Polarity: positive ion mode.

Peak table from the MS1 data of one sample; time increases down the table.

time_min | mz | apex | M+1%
1.02 | 231.968 | 1.0e1 | -
1.04 | 138.059 | 2.8e1 | -
1.04 | 134.046 | 1.3e1 | -
1.05 | 177.961 | 1.0e1 | -
1.06 | 113.963 | 2.1e1 | -
1.06 | 231.001 | 1.4e1 | -
1.06 | 159.946 | 9.1e0 | -
1.06 | 129.017 | 7.1e0 | -
1.07 | 129.025 | 1.0e1 | -
1.07 | 333.965 | 1.7e1 | -
1.07 | 185.009 | 1.6e1 | -
1.07 | 286.917 | 1.4e1 | -
1.10 | 205.953 | 3.5e1 | -
1.10 | 367.097 | 1.2e1 | -
1.10 | 152.053 | 9.1e0 | -
1.11 | 291.018 | 2.3e1 | -
1.11 | 116.075 | 1.2e1 | -
1.12 | 363.006 | 2.1e1 | -
1.12 | 234.988 | 6.1e0 | -
1.13 | 101.024 | 8.8e0 | -
1.13 | 177.958 | 8.1e0 | -
1.13 | 511.973 | 7.1e0 | -
1.16 | 130.047 | 2.0e1 | -
1.16 | 115.041 | 1.3e1 | -
1.16 | 189.042 | 1.1e1 | -
1.16 | 201.087 | 7.1e0 | -
1.18 | 109.027 | 4.5e0 | -
1.18 | 143.034 | 1.2e1 | -
1.18 | 154.970 | 5.1e0 | -
1.19 | 130.965 | 1.8e1 | -
1.20 | 128.030 | 6.1e0 | -
1.20 | 179.066 | 4.1e0 | -
1.22 | 158.961 | 3.4e1 | -
1.22 | 113.967 | 2.5e1 | -
1.22 | 102.047 | 5.1e0 | -
1.23 | 420.868 | 3.0e0 | -
1.26 | 158.965 | 3.5e1 | -
1.26 | 487.036 | 5.1e0 | -
1.27 | 130.970 | 2.4e1 | -
1.27 | 382.080 | 1.0e1 | -
1.29 | 136.061 | 2.1e1 | -
1.29 | 129.016 | 1.9e1 | -
1.29 | 145.964 | 1.8e1 | -
1.29 | 189.045 | 1.1e1 | -
1.29 | 383.082 | 9.1e0 | -
1.30 | 130.085 | 2.7e1 | -
1.31 | 364.065 | 3.9e1 | -
1.31 | 104.109 | 2.7e1 | -
1.31 | 157.014 | 2.0e1 | -
1.33 | 128.954 | 2.8e1 | -
1.33 | 114.971 | 1.5e1 | -
1.34 | 125.023 | 1.7e1 | -
1.34 | 143.961 | 1.4e1 | -
1.35 | 148.065 | 1.5e1 | -
1.35 | 117.934 | 6.1e0 | -
1.36 | 322.580 | 7.1e0 | -
1.36 | 446.988 | 5.5e0 | -
1.36 | 369.953 | 5.1e0 | -
1.37 | 191.013 | 1.0e1 | -
1.37 | 347.959 | 1.0e1 | -
1.37 | 170.013 | 5.1e0 | -
1.37 | 118.089 | 4.1e0 | -
1.38 | 263.016 | 1.0e1 | -
1.39 | 113.965 | 2.5e1 | -
1.39 | 290.140 | 7.1e0 | -
1.40 | 307.033 | 1.8e1 | -
1.40 | 145.015 | 1.1e1 | -
1.41 | 302.970 | 1.3e1 | -
1.41 | 337.083 | 6.1e0 | -
1.42 | 465.967 | 2.1e1 | -
1.43 | 152.049 | 5.1e0 | -
1.43 | 358.925 | 5.1e0 | -
1.45 | 299.971 | 1.4e1 | -
1.46 | 443.956 | 2.8e1 | -
1.46 | 524.060 | 2.5e1 | -
1.47 | 320.143 | 1.7e1 | -
1.47 | 543.068 | 9.1e0 | -
1.47 | 577.995 | 5.1e0 | -
1.48 | 442.987 | 2.3e1 | -
1.48 | 333.063 | 1.3e1 | -
1.48 | 674.165 | 9.1e0 | -
1.49 | 130.051 | 2.3e1 | -
1.49 | 148.062 | 1.5e1 | -
1.49 | 514.130 | 9.1e0 | -
1.50 | 230.990 | 3.5e1 | -
1.50 | 391.980 | 3.1e1 | -
1.50 | 263.959 | 3.0e1 | -
1.50 | 695.908 | 8.1e0 | -
1.50 | 158.021 | 5.1e0 | -
1.51 | 189.123 | 3.4e1 | -
1.51 | 147.031 | 3.1e1 | -
1.51 | 229.157 | 3.5e1 | -
1.51 | 201.960 | 3.0e1 | -
1.51 | 291.959 | 2.5e1 | -
1.51 | 115.036 | 8.5e0 | -
1.51 | 392.972 | 7.3e0 | -
1.52 | 303.985 | 4.1e0 | -
1.53 | 139.966 | 5.1e0 | -
1.54 | 332.137 | 1.6e1 | -
1.54 | 188.092 | 1.3e1 | -
1.56 | 114.071 | 7.1e0 | -
1.56 | 114.971 | 6.1e0 | -
1.56 | 382.073 | 3.0e0 | -
1.56 | 257.137 | 5.1e0 | -
1.57 | 142.959 | 5.1e0 | -
1.59 | 130.968 | 3.4e1 | -
1.60 | 143.958 | 1.6e1 | -
1.60 | 276.000 | 7.1e0 | -
1.60 | 281.080 | 4.7e0 | -
1.60 | 471.874 | 2.0e0 | -
1.61 | 116.073 | 7.1e0 | -
1.61 | 209.963 | 3.0e0 | -
1.62 | 140.964 | 5.5e0 | -
1.62 | 203.059 | 4.1e0 | -
1.63 | 229.152 | 1.1e1 | -
1.64 | 129.016 | 1.1e1 | -
1.65 | 210.943 | 4.1e0 | -
1.66 | 113.962 | 2.0e1 | -
1.67 | 147.040 | 1.2e1 | -
1.67 | 101.966 | 4.1e0 | -
1.67 | 107.952 | 3.5e0 | -
1.67 | 118.942 | 6.1e0 | -
1.67 | 111.010 | 5.1e0 | -
1.67 | 440.039 | 3.0e0 | -
1.67 | 301.897 | 2.0e0 | -
1.68 | 128.951 | 2.3e1 | -
1.68 | 127.038 | 1.4e1 | -
1.68 | 143.033 | 1.1e1 | -
1.68 | 115.965 | 5.1e0 | -
1.68 | 277.063 | 3.0e0 | -
1.69 | 121.067 | 2.0e1 | -
1.69 | 125.051 | 3.0e0 | -
1.70 | 302.001 | 1.0e1 | -
1.70 | 115.041 | 6.5e0 | -
1.70 | 114.077 | 5.1e0 | -
1.71 | 130.055 | 1.9e1 | -
1.71 | 145.934 | 1.5e1 | -
1.71 | 305.972 | 1.2e1 | -
1.71 | 135.942 | 6.1e0 | -
1.71 | 101.022 | 6.1e0 | -
1.73 | 360.140 | 3.0e0 | -
1.73 | 115.969 | 7.1e0 | -
1.75 | 128.951 | 3.3e1 | -
1.75 | 182.079 | 1.6e1 | -
1.75 | 124.046 | 9.4e0 | -
1.76 | 128.955 | 3.3e1 | -
1.76 | 145.930 | 1.3e1 | -
1.76 | 152.060 | 6.1e0 | -
1.77 | 182.976 | 8.6e0 | -
1.77 | 195.919 | 6.1e0 | -
1.77 | 381.072 | 6.1e0 | -
1.78 | 130.052 | 2.6e1 | -
1.78 | 182.967 | 8.1e0 | -
1.78 | 147.075 | 7.1e0 | -
1.78 | 184.979 | 6.4e0 | -
1.79 | 186.959 | 1.8e1 | -
1.79 | 197.905 | 4.1e0 | -
1.79 | 428.043 | 2.0e0 | -
1.80 | 130.965 | 2.8e1 | -
1.81 | 643.169 | 2.8e1 | -
1.82 | 285.875 | 4.1e0 | -
1.84 | 245.077 | 3.2e1 | -
1.84 | 175.061 | 4.1e0 | -
1.84 | 137.963 | 3.0e0 | -
1.84 | 111.023 | 9.8e0 | -
1.85 | 205.038 | 2.0e1 | -
1.85 | 139.960 | 6.1e0 | -
1.86 | 113.963 | 3.3e1 | -
1.86 | 100.513 | 6.1e0 | -
1.87 | 229.157 | 2.6e1 | -
1.88 | 119.050 | 3.7e1 | -
1.88 | 157.013 | 3.0e0 | -
1.88 | 637.140 | 3.0e0 | -
1.88 | 374.102 | 2.0e0 | -
1.89 | 355.073 | 2.3e1 | -
1.89 | 328.147 | 1.4e1 | -
1.89 | 215.976 | 1.1e1 | -
1.91 | 262.058 | 6.1e0 | -
1.92 | 170.049 | 3.9e1 | -
1.92 | 241.152 | 1.7e1 | -
1.92 | 143.955 | 7.6e0 | -
1.92 | 100.507 | 7.1e0 | -
1.92 | 118.085 | 4.1e0 | -
1.93 | 142.047 | 1.6e1 | -
1.93 | 111.017 | 9.1e0 | -
1.93 | 135.945 | 6.1e0 | -
1.94 | 186.957 | 1.9e1 | -
1.94 | 156.973 | 6.9e0 | -
1.94 | 114.077 | 7.1e0 | -
1.94 | 172.977 | 2.0e0 | -
1.95 | 128.952 | 2.4e1 | -
1.95 | 203.950 | 2.0e0 | -
1.95 | 109.023 | 2.0e0 | -
1.96 | 412.087 | 3.0e0 | -
1.97 | 121.063 | 3.4e1 | -
1.98 | 101.031 | 6.1e0 | -
1.99 | 140.959 | 3.0e0 | -
2.00 | 115.965 | 7.2e0 | -
2.00 | 102.019 | 4.1e0 | -
2.00 | 186.961 | 2.4e1 | -
